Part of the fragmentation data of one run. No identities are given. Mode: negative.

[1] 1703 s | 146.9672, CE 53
[
61.9883   100
]

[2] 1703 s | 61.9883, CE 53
[
61.9883   100
]

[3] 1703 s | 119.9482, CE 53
[
61.9884   100
]

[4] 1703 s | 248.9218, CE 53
[
99.9269   100,
61.9884   25,
91.9912   23,
115.9219   15,
98.0774   11,
78.9704   10
]

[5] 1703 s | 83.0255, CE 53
[
83.0257   100,
78.1905   15,
71.6388   14
]

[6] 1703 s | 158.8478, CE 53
[
158.8479   100,
91.9919   84,
152.9469   45,
58.0048   43
]

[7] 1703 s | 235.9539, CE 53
[
61.9884   100,
91.9909   13,
66.0876   7,
62.0297   7
]

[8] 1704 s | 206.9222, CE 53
[
61.9885   100,
91.9908   30,
91.9963   11,
140.0178   10,
56.0806   9,
64.0131   8,
73.9745   8
]

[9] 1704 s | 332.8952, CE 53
[
61.9883   100,
91.9932   26,
91.9880   15,
122.9618   13,
304.3198   12,
54.9407   9,
65.9027   9
]

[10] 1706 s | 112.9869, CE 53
[
68.9959   100,
112.9871   3
]

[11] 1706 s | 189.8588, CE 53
[
61.9882   100,
143.8664   56,
161.8770   35,
189.8605   5
]

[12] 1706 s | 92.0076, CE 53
[
68.7933   100,
55.9559   81
]

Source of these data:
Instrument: Thermo Q Exactive Orbitrap
Study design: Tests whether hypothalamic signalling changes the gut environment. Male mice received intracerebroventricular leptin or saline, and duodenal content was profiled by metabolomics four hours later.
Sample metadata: run type: blank
Study: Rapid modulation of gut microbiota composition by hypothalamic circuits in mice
